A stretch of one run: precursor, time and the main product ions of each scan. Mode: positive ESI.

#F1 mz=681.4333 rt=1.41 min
534.3730 : 999 | 653.4350 : 885 | 421.2360 : 350 | 663.4577 : 149 | 568.3900 : 77 | 664.3812 : 51 | 393.2103 : 37 | 322.2982 : 36 | 550.3687 : 34 | 636.6040 : 32 | 654.5023 : 30 | 308.1964 : 30 | 535.1545 : 24 | 621.1648 : 21

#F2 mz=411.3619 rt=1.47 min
393.3075 : 999 | 275.1628 : 221 | 313.1915 : 154 | 327.1739 : 140 | 394.3126 : 128 | 271.1549 : 121 | 383.2892 : 102 | 365.2247 : 95 | 121.0999 : 93 | 341.2939 : 86 | 351.1384 : 85 | 289.3422 : 79 | 217.1758 : 73 | 257.2196 : 68 | 165.1441 : 67 | 299.1786 : 64 | 287.1606 : 63 | 369.2078 : 63 | 269.3119 : 63 | 163.1593 : 57 | 273.1961 : 57 | 255.2439 : 57 | 203.1327 : 57 | 309.2847 : 53 | 323.1810 : 52 | 109.0912 : 52 | 201.0875 : 50 | 367.2569 : 47

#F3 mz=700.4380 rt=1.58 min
672.4512 : 999 | 682.4575 : 806 | 558.3826 : 562 | 683.4489 : 257 | 587.4489 : 244 | 411.2421 : 214 | 655.4758 : 202 | 586.4529 : 190 | 654.5501 : 164 | 601.3331 : 145 | 474.2924 : 124 | 530.4157 : 106 | 445.3302 : 102 | 544.3121 : 99 | 439.2407 : 90 | 383.3362 : 86 | 298.1189 : 76 | 502.2774 : 70 | 403.1937 : 67 | 488.3119 : 60 | 536.4493 : 58 | 673.5668 : 56 | 559.4732 : 55 | 326.1550 : 53 | 473.3604 : 51 | 516.2898 : 47 | 553.3654 : 46 | 629.4051 : 45

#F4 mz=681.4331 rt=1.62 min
534.3798 : 999 | 653.4578 : 907 | 421.2219 : 304 | 663.5101 : 144 | 568.4265 : 62 | 533.5295 : 49 | 393.2895 : 48 | 664.4794 : 46 | 322.2674 : 40 | 308.1626 : 30 | 645.7356 : 25 | 550.4418 : 24 | 506.3063 : 22

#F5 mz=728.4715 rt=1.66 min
700.4700 : 999 | 710.4468 : 599 | 586.4152 : 430 | 683.5791 : 369 | 615.4070 : 361 | 711.4648 : 312 | 439.4070 : 238 | 701.4916 : 206 | 682.5551 : 197 | 629.4619 : 185 | 326.2288 : 173 | 587.4147 : 144 | 502.2741 : 130 | 411.3549 : 115 | 558.4766 : 107 | 473.4005 : 100 | 403.1421 : 97 | 516.4212 : 85 | 684.5963 : 85 | 581.4785 : 72 | 668.3271 : 62 | 616.4114 : 56 | 670.4245 : 52 | 570.3471 : 48 | 643.6046 : 48 | 487.1343 : 47 | 564.5519 : 43 | 657.4544 : 40

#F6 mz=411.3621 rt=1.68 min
393.2889 : 999 | 394.3749 : 202 | 275.2542 : 150 | 299.2730 : 96 | 313.2731 : 87 | 121.0288 : 80 | 351.2258 : 78 | 271.2089 : 76 | 375.3632 : 70 | 327.2960 : 68 | 289.2338 : 65 | 285.2674 : 64 | 323.3483 : 62 | 383.3268 : 60 | 403.2113 : 56 | 257.2063 : 55 | 341.2865 : 53 | 367.2440 : 51 | 369.2295 : 49 | 380.8160 : 47 | 365.3592 : 46 | 309.2967 : 45 | 161.1197 : 45 | 267.2199 : 44 | 353.1230 : 44 | 215.1450 : 42 | 179.0611 : 42 | 162.9997 : 41

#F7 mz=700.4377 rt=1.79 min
672.4490 : 999 | 682.4546 : 783 | 558.3400 : 589 | 587.3562 : 343 | 655.4697 : 284 | 683.4263 : 272 | 586.3912 : 251 | 411.2576 : 239 | 654.4796 : 208 | 601.4600 : 155 | 383.2518 : 136 | 474.2523 : 129 | 530.4392 : 126 | 445.2897 : 106 | 439.3236 : 100 | 544.2883 : 76 | 298.1418 : 75 | 488.3552 : 71 | 326.0956 : 66 | 403.2927 : 65 | 615.3630 : 61 | 559.3616 : 60 | 312.1626 : 58 | 629.3962 : 55 | 553.3392 : 53 | 389.2134 : 53 | 640.4997 : 50 | 673.6093 : 48

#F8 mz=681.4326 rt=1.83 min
534.3825 : 999 | 653.4203 : 898 | 421.2497 : 355 | 663.5707 : 158 | 568.4186 : 71 | 393.3765 : 56 | 322.2635 : 36 | 636.6432 : 29 | 308.1656 : 28 | 654.4223 : 25 | 664.6461 : 24

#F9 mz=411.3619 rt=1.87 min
393.3428 : 999 | 411.3629 : 139 | 275.1894 : 136 | 327.1389 : 131 | 394.3282 : 114 | 271.0471 : 99 | 121.0131 : 93 | 351.0733 : 87 | 299.1924 : 77 | 341.2417 : 74 | 383.3024 : 72 | 313.2331 : 70 | 191.1154 : 63 | 355.2499 : 59 | 375.3905 : 55 | 163.1081 : 53 | 273.1975 : 49 | 402.9363 : 49 | 369.2013 : 48 | 353.2636 : 48 | 289.2956 : 46 | 309.2108 : 42 | 285.1625 : 41 | 257.1326 : 39 | 396.9149 : 38 | 269.2482 : 37 | 287.2136 : 37 | 149.0723 : 36

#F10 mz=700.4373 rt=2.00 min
672.4832 : 999 | 682.4996 : 800 | 558.3888 : 559 | 587.4385 : 315 | 586.4136 : 293 | 411.3308 : 285 | 655.5334 : 260 | 683.4481 : 249 | 654.5373 : 197 | 601.4365 : 170 | 530.3131 : 139 | 383.3618 : 112 | 439.3022 : 107 | 488.4155 : 107 | 474.2151 : 106 | 445.3637 : 104 | 403.2667 : 92 | 298.0930 : 87 | 516.2369 : 86 | 544.4928 : 86 | 673.5096 : 68 | 629.4052 : 57 | 326.3394 : 56 | 459.4027 : 54 | 559.4023 : 50 | 553.5026 : 49 | 473.3726 : 48 | 312.3073 : 47

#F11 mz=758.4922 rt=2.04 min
700.4258 : 999 | 682.4358 : 186 | 726.4594 : 152 | 740.4869 : 60 | 701.0485 : 47 | 730.4388 : 44

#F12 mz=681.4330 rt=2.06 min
534.4064 : 999 | 653.5145 : 773 | 421.3182 : 303 | 663.4651 : 127 | 652.8790 : 77 | 568.3005 : 72 | 664.5530 : 57 | 322.1865 : 45 | 393.3090 : 35 | 550.4907 : 31 | 420.6729 : 28 | 636.5728 : 28 | 308.1366 : 27 | 506.4772 : 22

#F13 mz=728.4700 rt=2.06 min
227.1752 : 999 | 290.1491 : 753 | 403.2326 : 704 | 213.1592 : 675 | 407.2644 : 549 | 326.2431 : 526 | 506.3325 : 389 | 404.2369 : 383 | 294.1805 : 374 | 120.0803 : 366 | 261.1592 : 353 | 199.1802 : 349 | 571.3660 : 288 | 233.1646 : 287 | 393.2498 : 271 | 291.1523 : 253 | 256.1651 : 250 | 369.2483 : 237 | 327.2455 : 231 | 517.3206 : 227 | 185.1644 : 217 | 281.2224 : 212 | 516.3164 : 201 | 728.4743 : 176 | 503.3065 : 171 | 340.2593 : 167 | 502.3025 : 147 | 471.2979 : 145

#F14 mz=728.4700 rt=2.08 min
653.4168 : 999 | 711.4914 : 252 | 701.5107 : 184 | 712.4772 : 63 | 671.4181 : 58 | 616.3942 : 54 | 587.4553 : 52 | 684.5544 : 50 | 564.3631 : 42 | 683.5946 : 42 | 586.3621 : 40 | 439.3693 : 32 | 654.1468 : 31 | 700.4835 : 30 | 698.4346 : 30 | 582.5029 : 26 | 702.6345 : 26 | 615.5238 : 25 | 630.5497 : 21 | 411.4649 : 20

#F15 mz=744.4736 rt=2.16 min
686.4395 : 999 | 681.4027 : 286 | 726.4460 : 163 | 668.5054 : 128 | 712.4147 : 99 | 727.3253 : 93 | 685.8378 : 89 | 716.6216 : 53 | 699.4613 : 53 | 667.6390 : 51 | 700.5126 : 35 | 630.8223 : 29 | 682.1921 : 26 | 715.5024 : 24 | 701.3213 : 22 | 725.4408 : 22

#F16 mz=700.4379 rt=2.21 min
682.4381 : 999 | 672.4482 : 849 | 558.3594 : 499 | 683.4257 : 367 | 655.4268 : 316 | 411.2673 : 225 | 587.3579 : 222 | 642.3593 : 193 | 654.4412 : 186 | 601.3202 : 166 | 586.4281 : 157 | 637.2372 : 145 | 530.3462 : 102 | 488.3723 : 102 | 445.3732 : 99 | 383.2662 : 97 | 474.3782 : 95 | 544.3867 : 92 | 656.3738 : 86 | 439.3273 : 85 | 665.3288 : 82 | 664.3709 : 81 | 298.1177 : 73 | 629.4086 : 69 | 673.2653 : 58 | 326.0895 : 56 | 516.3915 : 55 | 473.3749 : 54

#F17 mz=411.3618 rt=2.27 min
393.1944 : 999 | 394.2005 : 144 | 375.1858 : 125 | 383.2679 : 82 | 327.1236 : 78 | 365.2014 : 65 | 343.0679 : 55 | 341.2511 : 51 | 367.2148 : 49 | 369.2460 : 41 | 275.1783 : 41 | 351.1542 : 41 | 309.2279 : 40 | 379.1295 : 38 | 323.1378 : 38 | 376.2020 : 36 | 299.1599 : 35 | 353.1565 : 34 | 366.2865 : 34 | 325.2349 : 29 | 377.2057 : 27 | 349.3499 : 25 | 395.1774 : 24 | 285.1789 : 22 | 355.2425 : 21 | 287.1321 : 21

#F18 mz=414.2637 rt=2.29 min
396.2663 : 999 | 395.3073 : 578 | 397.2029 : 179 | 351.2303 : 114 | 369.2091 : 96 | 378.2338 : 75 | 344.2233 : 71 | 343.2289 : 69 | 368.2480 : 68 | 386.2661 : 63 | 329.1960 : 57 | 346.1950 : 56 | 379.2167 : 55 | 326.2042 : 47 | 370.2375 : 45 | 345.2324 : 43 | 367.2127 : 41 | 372.2944 : 40 | 330.3274 : 40 | 358.1874 : 38 | 327.1877 : 38 | 328.2231 : 37 | 385.2681 : 36 | 356.2317 : 34 | 354.2246 : 34 | 371.2084 : 33 | 382.2593 : 31 | 377.2968 : 29

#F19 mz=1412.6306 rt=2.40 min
603.2107 : 999 | 689.2773 : 851 | 517.2643 : 833 | 431.2550 : 683 | 775.3245 : 637 | 861.2324 : 517 | 1377.7861 : 495 | 947.4843 : 473 | 757.3626 : 441 | 499.1299 : 382 | 412.9750 : 381 | 1033.5637 : 379 | 671.1401 : 363 | 327.1910 : 347 | 1119.5509 : 340 | 585.2550 : 328 | 1205.5746 : 327 | 345.2165 : 299 | 1291.5963 : 285 | 843.4642 : 260 | 1309.6647 : 259 | 621.3949 : 228 | 707.4421 : 215 | 1394.9171 : 202 | 929.4652 : 176 | 879.4486 : 161 | 535.2964 : 152 | 1394.1378 : 137

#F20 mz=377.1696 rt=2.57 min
359.1246 : 999 | 308.0015 : 131 | 343.1967 : 105 | 331.1670 : 100 | 341.1410 : 94 | 239.9538 : 93 | 333.2097 : 86 | 321.1296 : 70 | 307.0344 : 64 | 293.0594 : 61 | 275.1409 : 58 | 345.0817 : 55 | 349.2654 : 47 | 347.1766 : 46 | 315.1950 : 45 | 303.2404 : 44 | 288.9964 : 41 | 319.1241 : 36 | 309.1088 : 34 | 257.0211 : 33 | 360.1572 : 32 | 305.1476 : 30 | 263.1349 : 30 | 265.0071 : 29 | 295.1253 : 27 | 317.2329 : 27 | 313.1631 : 27 | 323.2918 : 25

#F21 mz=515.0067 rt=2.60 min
186.9951 : 999 | 268.9980 : 508 | 104.9920 : 300

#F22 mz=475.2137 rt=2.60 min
457.2080 : 999 | 393.0926 : 586 | 443.1758 : 481 | 389.0638 : 349 | 387.1389 : 182 | 458.2048 : 145 | 439.3177 : 129 | 303.1178 : 96 | 401.2952 : 95 | 415.2523 : 92 | 456.2254 : 86 | 431.1573 : 80 | 345.2094 : 77 | 444.2630 : 70 | 285.1456 : 69 | 391.1942 : 69 | 311.0440 : 63 | 417.2504 : 62 | 429.2181 : 62 | 269.1524 : 60 | 271.0832 : 50 | 327.0963 : 49 | 447.2808 : 47 | 407.2388 : 42 | 211.1464 : 40 | 137.0069 : 39 | 197.0663 : 38 | 195.0804 : 38

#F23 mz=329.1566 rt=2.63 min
255.0464 : 999 | 182.9622 : 448 | 136.9650 : 333 | 196.9984 : 319 | 311.0985 : 310 | 181.0925 : 269 | 246.9304 : 172 | 122.9915 : 108 | 239.0228 : 91 | 237.1104 : 63 | 259.0666 : 55 | 283.1278 : 53 | 138.0080 : 51 | 301.1564 : 48 | 194.9747 : 47 | 269.1158 : 47 | 297.0712 : 46 | 164.9241 : 42 | 273.1839 : 42 | 287.0934 : 41 | 95.0378 : 33 | 125.0522 : 29 | 293.1083 : 27 | 241.0679 : 25 | 211.0782 : 24 | 312.2322 : 24 | 135.9752 : 22 | 271.1155 : 22

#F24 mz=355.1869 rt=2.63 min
337.1273 : 999 | 299.0471 : 841 | 287.0370 : 428 | 327.1558 : 343 | 230.9945 : 209 | 269.1249 : 196 | 267.0568 : 195 | 273.0610 : 100 | 223.1078 : 98 | 285.0388 : 86 | 281.0884 : 84 | 323.1080 : 76 | 295.1296 : 72 | 193.0407 : 61 | 181.0370 : 55 | 208.9989 : 52 | 338.0654 : 51 | 336.1486 : 49 | 236.9931 : 48 | 319.1072 : 46 | 271.1292 : 44 | 311.1117 : 44 | 309.1194 : 41 | 253.1739 : 34 | 207.0059 : 34 | 122.9339 : 33 | 297.1301 : 33 | 183.0786 : 33

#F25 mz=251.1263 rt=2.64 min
251.1254 : 999 | 195.0649 : 727 | 193.0834 : 175 | 177.0543 : 158 | 233.1163 : 50 | 153.0545 : 41 | 209.0807 : 16

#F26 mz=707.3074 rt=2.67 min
689.4203 : 999 | 675.3808 : 504 | 676.4122 : 228 | 625.3045 : 187 | 688.4526 : 186 | 527.2485 : 168 | 690.3914 : 148 | 647.4089 : 146 | 663.4202 : 141 | 543.2950 : 133 | 671.4039 : 126 | 639.5170 : 75 | 631.3704 : 69 | 621.4963 : 68 | 377.1282 : 67 | 645.5134 : 65 | 623.4691 : 63 | 525.1846 : 61 | 529.3484 : 54 | 619.4376 : 50 | 662.4694 : 49 | 379.1701 : 48 | 670.4831 : 47 | 367.2054 : 44 | 649.4083 : 43 | 633.3037 : 42 | 638.5454 : 41 | 363.1385 : 39

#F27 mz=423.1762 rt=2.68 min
405.2368 : 999 | 354.1131 : 285 | 391.2063 : 277 | 363.2005 : 193 | 341.1425 : 176 | 365.1726 : 119 | 406.2229 : 111 | 387.2289 : 110 | 404.2465 : 91 | 269.0931 : 73 | 309.0988 : 73 | 293.0936 : 71 | 379.2808 : 65 | 265.1794 : 64 | 377.2147 : 62 | 251.0847 : 61 | 259.0528 : 60 | 335.1591 : 60 | 323.1650 : 57 | 349.1965 : 57 | 321.1107 : 52 | 395.2687 : 52 | 353.3600 : 50 | 361.1936 : 49 | 186.9720 : 46 | 199.0319 : 44 | 303.0052 : 44 | 307.1342 : 40

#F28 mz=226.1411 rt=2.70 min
194.1149 : 999 | 226.1411 : 296 | 208.1693 : 46 | 209.1171 : 31 | 180.1745 : 31

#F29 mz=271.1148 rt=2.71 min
271.1143 : 999 | 197.0782 : 699 | 123.0414 : 163 | 137.0571 : 134 | 125.0208 : 82 | 181.0833 : 80 | 104.9920 : 72 | 139.0728 : 69 | 183.0626 : 46 | 132.9869 : 43 | 239.1260 : 35 | 138.0652 : 34 | 253.1212 : 31 | 106.9961 : 31 | 197.1129 : 20 | 243.1359 : 20 | 213.1097 : 18 | 253.1542 : 18 | 159.0794 : 17 | 243.1005 : 17 | 211.0743 : 16 | 229.1214 : 16 | 105.9958 : 15 | 182.0862 : 15 | 113.0596 : 15 | 171.0627 : 14 | 183.0940 : 14

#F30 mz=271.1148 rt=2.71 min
197.0450 : 999 | 253.0999 : 308 | 136.9809 : 275 | 123.0515 : 125 | 239.0897 : 103 | 183.0596 : 91 | 139.1238 : 82 | 180.9966 : 72 | 125.0458 : 65 | 235.1846 : 64 | 189.0515 : 54 | 225.1411 : 43 | 83.1105 : 42 | 243.2545 : 42 | 211.0895 : 38 | 226.9892 : 31 | 254.1322 : 30 | 252.1684 : 29 | 238.0952 : 28 | 213.1374 : 26 | 215.1607 : 24 | 166.9984 : 21

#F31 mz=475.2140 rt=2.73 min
457.2344 : 999 | 443.1711 : 691 | 393.1652 : 588 | 387.2148 : 255 | 458.2755 : 229 | 389.0822 : 227 | 439.3324 : 133 | 429.3165 : 114 | 401.2456 : 108 | 444.1540 : 104 | 456.3680 : 92 | 391.2922 : 75 | 415.2827 : 72 | 195.0667 : 71 | 343.1935 : 69 | 345.1005 : 68 | 413.2972 : 62 | 285.0733 : 60 | 405.1903 : 59 | 255.0960 : 54 | 268.9944 : 53 | 431.3086 : 49 | 311.1978 : 46 | 417.2127 : 45 | 196.9922 : 43 | 181.0436 : 40 | 271.1046 : 40 | 208.9947 : 40

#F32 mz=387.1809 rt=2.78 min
369.1667 : 999 | 255.1202 : 906 | 183.0626 : 445 | 195.0990 : 285 | 181.0835 : 245 | 325.1772 : 221 | 318.1072 : 182 | 217.0471 : 171 | 351.1563 : 158 | 123.0415 : 146 | 343.1877 : 124 | 197.0783 : 118 | 273.1096 : 109 | 195.0288 : 93 | 138.0650 : 78 | 301.1045 : 74 | 313.1618 : 70 | 317.1357 : 69 | 287.1257 : 64 | 249.0758 : 59 | 137.0574 : 56 | 341.1400 : 53 | 311.0914 : 52 | 147.0440 : 49 | 315.0862 : 49 | 299.1251 : 41 | 179.1043 : 38 | 300.0970 : 37

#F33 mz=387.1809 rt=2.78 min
369.1880 : 999 | 343.2166 : 259 | 255.1209 : 224 | 325.1743 : 115 | 183.0405 : 62 | 351.1748 : 56 | 181.0232 : 52 | 195.1317 : 49 | 313.1653 : 46 | 318.1005 : 45 | 355.1634 : 32 | 287.1322 : 32 | 368.3769 : 32 | 315.0079 : 29 | 341.2067 : 28 | 329.2355 : 28 | 197.0727 : 25 | 370.1836 : 24 | 299.1964 : 23 | 327.2464 : 21

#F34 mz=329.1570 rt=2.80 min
255.0184 : 999 | 246.9285 : 551 | 182.9932 : 404 | 311.0873 : 395 | 136.9738 : 363 | 196.9862 : 267 | 181.0072 : 223 | 239.0083 : 125 | 122.9569 : 114 | 287.0988 : 113 | 259.1008 : 110 | 237.0175 : 78 | 164.9860 : 68 | 273.1037 : 64 | 301.1631 : 59 | 95.1012 : 56 | 138.0566 : 47 | 195.0996 : 36 | 269.0663 : 36 | 312.1686 : 35 | 283.1562 : 33 | 135.9373 : 30 | 241.0840 : 28 | 293.1218 : 26 | 211.0919 : 26 | 80.0719 : 26 | 271.0579 : 25 | 124.9832 : 24

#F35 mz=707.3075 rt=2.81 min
675.3638 : 999 | 689.3772 : 996 | 676.3856 : 483 | 688.4168 : 184 | 690.3800 : 164 | 663.4141 : 150 | 647.4269 : 142 | 671.3979 : 136 | 625.2065 : 124 | 639.3514 : 91 | 543.2436 : 72 | 649.4885 : 51 | 662.4491 : 51 | 527.2268 : 44 | 621.1705 : 42 | 646.6597 : 41 | 645.5054 : 41 | 575.4020 : 41

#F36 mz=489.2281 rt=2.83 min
471.2753 : 999 | 457.2045 : 432 | 453.2662 : 215 | 472.3121 : 124 | 470.2643 : 121 | 429.2807 : 95 | 401.1608 : 86 | 407.1494 : 86 | 415.1022 : 86 | 445.2677 : 74 | 443.3288 : 65 | 458.2616 : 64 | 283.0975 : 53 | 431.2862 : 51 | 341.1796 : 45 | 425.3007 : 45 | 255.0737 : 44 | 357.2098 : 41 | 427.3311 : 41 | 387.1487 : 37 | 329.1688 : 37 | 403.1977 : 37 | 435.4019 : 37 | 461.2375 : 36 | 447.1998 : 36 | 420.2661 : 36 | 359.2506 : 35 | 269.1559 : 34

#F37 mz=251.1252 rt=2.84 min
251.1250 : 999 | 193.0835 : 314 | 195.0651 : 115 | 233.1158 : 42 | 177.0544 : 33 | 163.1094 : 18 | 205.1211 : 13 | 233.1539 : 9 | 153.0544 : 8 | 233.0808 : 8

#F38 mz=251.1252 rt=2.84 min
193.0395 : 999 | 233.0955 : 932 | 194.9923 : 307 | 209.1262 : 192 | 175.1259 : 172 | 117.0956 : 165 | 205.1414 : 127 | 191.0381 : 123 | 215.1468 : 117 | 163.1110 : 68 | 223.1939 : 54 | 207.1734 : 38 | 219.0138 : 37 | 181.0932 : 35 | 123.1384 : 34 | 177.0950 : 33 | 135.1372 : 32 | 169.2003 : 31 | 187.2129 : 23 | 234.1381 : 23 | 189.1190 : 23 | 179.1556 : 22 | 125.0398 : 20

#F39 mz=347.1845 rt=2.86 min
347.1805 : 999 | 329.1743 : 755 | 311.1639 : 308 | 259.1325 : 282 | 217.1220 : 217 | 273.1117 : 212 | 305.1380 : 174 | 277.1429 : 151 | 261.1118 : 141 | 287.1273 : 130 | 235.1326 : 96 | 301.1794 : 80 | 203.0701 : 77 | 293.1534 : 61 | 289.1414 : 57 | 195.0653 : 46 | 251.1270 : 45 | 291.1219 : 43 | 283.1690 : 42 | 263.1269 : 42 | 191.1427 : 41 | 217.0854 : 41 | 241.1224 : 40 | 269.1169 : 39 | 279.1221 : 39 | 245.1170 : 37 | 303.1951 : 37 | 319.1899 : 36

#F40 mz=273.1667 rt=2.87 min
255.1380 : 999 | 256.1186 : 262 | 245.1408 : 237 | 231.1175 : 192 | 213.1191 : 154 | 217.1392 : 152 | 215.0854 : 117 | 227.1967 : 113 | 203.0929 : 110 | 229.1513 : 96 | 199.1346 : 81 | 241.0815 : 59 | 237.0994 : 52 | 143.1138 : 44 | 159.2057 : 39 | 237.9701 : 32 | 187.0972 : 31 | 183.1664 : 29 | 157.1003 : 29 | 209.1547 : 29 | 153.0626 : 28 | 171.1549 : 28 | 193.0867 : 27 | 189.1594 : 22 | 228.0453 : 22 | 141.0857 : 21

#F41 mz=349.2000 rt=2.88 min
349.1972 : 999 | 331.1899 : 471 | 281.1379 : 156 | 313.1796 : 120 | 275.1275 : 115 | 263.1277 : 102 | 293.1378 : 90 | 261.1481 : 86 | 225.0756 : 68 | 223.0962 : 46 | 265.1431 : 36 | 219.1381 : 35 | 257.1170 : 31 | 235.1324 : 31 | 303.1955 : 31 | 261.1115 : 30 | 247.1322 : 29 | 279.1590 : 29 | 245.1168 : 28 | 289.1428 : 28 | 291.1569 : 27 | 243.1377 : 24 | 295.1690 : 24 | 273.1486 : 22 | 233.1166 : 22 | 285.1843 : 21 | 171.0648 : 20 | 217.1222 : 19

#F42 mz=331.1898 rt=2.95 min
313.1588 : 999 | 289.1411 : 144 | 261.1044 : 140 | 275.1027 : 112 | 245.1011 : 79 | 295.1397 : 75 | 271.0905 : 70 | 263.0984 : 69 | 303.2375 : 65 | 285.1589 : 61 | 314.0556 : 57 | 273.0952 : 49 | 298.9997 : 38 | 243.1110 : 37 | 247.1496 : 36 | 257.1356 : 35 | 235.1508 : 32 | 287.1850 : 26 | 312.2896 : 25 | 233.1880 : 22 | 219.0753 : 21 | 229.1860 : 21

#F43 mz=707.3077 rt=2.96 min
707.3082 : 999 | 675.2821 : 203 | 676.2873 : 20 | 401.1779 : 6

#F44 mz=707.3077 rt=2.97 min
689.3925 : 999 | 675.3499 : 414 | 639.3661 : 270 | 688.5639 : 241 | 676.3051 : 216 | 690.4731 : 165 | 671.4061 : 165 | 647.3234 : 135 | 651.4065 : 120 | 567.3073 : 105 | 581.3358 : 103 | 643.3245 : 87 | 649.3681 : 77 | 663.3629 : 65 | 619.3707 : 64 | 623.3629 : 64 | 637.3712 : 59 | 565.3448 : 59 | 638.5817 : 52 | 605.3459 : 50 | 533.3209 : 49 | 653.4120 : 47 | 674.7291 : 47 | 698.2086 : 46 | 670.4058 : 45 | 603.3345 : 44 | 611.3176 : 43 | 593.3232 : 43

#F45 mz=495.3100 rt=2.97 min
477.3006 : 999 | 495.3142 : 686 | 393.2418 : 594 | 411.2524 : 339 | 459.2902 : 287 | 341.2468 : 226 | 365.2457 : 204 | 135.1167 : 201 | 367.2256 : 199 | 391.2268 : 196 | 323.2367 : 192 | 407.2571 : 176 | 147.1166 : 171 | 127.0751 : 145 | 375.2312 : 139 | 409.2365 : 138 | 435.2539 : 127 | 133.1009 : 122 | 449.3057 : 117 | 343.1899 : 111 | 149.1325 : 105 | 351.2270 : 103 | 151.1118 : 96 | 421.2377 : 95 | 325.1796 : 90 | 121.1010 : 88 | 383.2570 : 86 | 355.1909 : 81

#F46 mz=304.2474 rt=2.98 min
286.1172 : 999 | 287.0424 : 799 | 256.1988 : 219 | 269.1488 : 214 | 276.1748 : 167 | 113.1354 : 153 | 262.0594 : 124 | 260.1976 : 123 | 243.9933 : 101 | 259.1959 : 97 | 183.0984 : 83 | 262.9557 : 80 | 258.0594 : 79 | 246.1665 : 64 | 226.9870 : 61 | 185.1057 : 61 | 285.0664 : 59 | 272.0609 : 58 | 210.9326 : 53 | 159.0438 : 51 | 157.1080 : 46 | 248.1861 : 45 | 220.2026 : 42 | 243.0807 : 40 | 261.1587 : 39 | 244.9895 : 39 | 213.0438 : 37 | 175.1022 : 35

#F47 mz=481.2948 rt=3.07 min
463.2834 : 999 | 481.2968 : 862 | 393.2415 : 345 | 445.2731 : 320 | 135.1166 : 251 | 411.2524 : 228 | 133.1010 : 142 | 435.2887 : 135 | 329.1748 : 120 | 323.2365 : 117 | 377.2107 : 117 | 341.2466 : 112 | 327.1590 : 104 | 395.2214 : 101 | 375.2312 : 99 | 351.2289 : 98 | 421.2380 : 86 | 353.2098 : 85 | 407.2216 : 83 | 147.1167 : 82 | 311.1640 : 77 | 121.1009 : 73 | 151.1115 : 71 | 367.2259 : 65 | 365.2442 : 63 | 107.0851 : 63 | 325.1796 : 61 | 379.2284 : 60

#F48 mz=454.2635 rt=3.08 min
436.2124 : 999 | 437.1661 : 278 | 259.0163 : 221 | 373.1721 : 129 | 418.2513 : 118 | 143.0012 : 115 | 419.2086 : 113 | 394.1563 : 106 | 405.0634 : 103 | 151.9671 : 98 | 195.0393 : 86 | 413.2377 : 78 | 355.2054 : 73 | 426.2966 : 61 | 435.2659 : 53 | 410.2488 : 41 | 412.2616 : 40 | 408.2531 : 38 | 370.1103 : 38 | 393.2294 : 36 | 422.1084 : 35 | 289.0944 : 34 | 401.1795 : 34 | 341.1915 : 34 | 387.2632 : 33 | 395.2043 : 32 | 368.0982 : 31 | 431.1258 : 30

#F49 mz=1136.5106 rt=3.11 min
326.9716 : 999 | 585.0695 : 917 | 757.1616 : 631 | 499.2720 : 595 | 671.2706 : 577 | 413.0742 : 491 | 241.0387 : 482 | 603.2507 : 456 | 517.1450 : 417 | 1118.6587 : 403 | 498.4600 : 360 | 689.2629 : 309 | 431.2116 : 268 | 843.4611 : 246 | 345.0333 : 238 | 670.5474 : 207 | 842.8395 : 160 | 775.3283 : 153 | 1092.6367 : 137 | 412.0963 : 135 | 583.8750 : 118 | 1100.5353 : 110 | 1119.5200 : 107 | 756.0750 : 101 | 240.2983 : 94 | 861.5518 : 90 | 602.3446 : 86 | 669.5295 : 80

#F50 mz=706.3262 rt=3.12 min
173.0163 : 999 | 688.4593 : 767 | 689.4224 : 387 | 345.1437 : 340 | 259.1381 : 297 | 687.4794 : 294 | 431.0352 : 227 | 670.4506 : 110 | 671.5211 : 85 | 638.4065 : 79 | 646.3635 : 79 | 517.1562 : 73 | 674.5159 : 66 | 648.4313 : 58 | 637.4342 : 45 | 675.4705 : 45 | 662.5547 : 44 | 647.4731 : 40 | 603.4227 : 39 | 621.4327 : 37 | 644.4985 : 36 | 678.4867 : 35 | 622.4328 : 35 | 697.5766 : 34 | 676.5836 : 30 | 636.4433 : 29 | 343.4053 : 28 | 660.7525 : 28

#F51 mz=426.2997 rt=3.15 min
408.2250 : 999 | 409.2031 : 588 | 366.2043 : 193 | 385.1542 : 139 | 270.0695 : 138 | 391.2928 : 113 | 326.1707 : 105 | 390.3109 : 103 | 384.2729 : 88 | 381.2891 : 83 | 398.2544 : 82 | 380.2309 : 76 | 368.1760 : 71 | 370.2478 : 70 | 394.2097 : 63 | 354.1005 : 60 | 367.2630 : 51 | 410.0766 : 45 | 288.2133 : 45 | 382.3137 : 43 | 348.2523 : 39 | 363.3488 : 35 | 266.1230 : 34 | 324.1964 : 33 | 321.2410 : 33 | 403.3043 : 32 | 358.3198 : 30 | 175.0591 : 30

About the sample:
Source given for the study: soil microbial community
Acquired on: LTQ Orbitrap Velos Pro
Preparation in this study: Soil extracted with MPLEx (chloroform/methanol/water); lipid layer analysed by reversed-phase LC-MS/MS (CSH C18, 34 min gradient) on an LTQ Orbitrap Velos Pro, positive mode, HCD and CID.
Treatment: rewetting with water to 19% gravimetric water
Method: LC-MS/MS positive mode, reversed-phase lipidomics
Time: 90 min after wet-up
Material: arid grassland soil
Title: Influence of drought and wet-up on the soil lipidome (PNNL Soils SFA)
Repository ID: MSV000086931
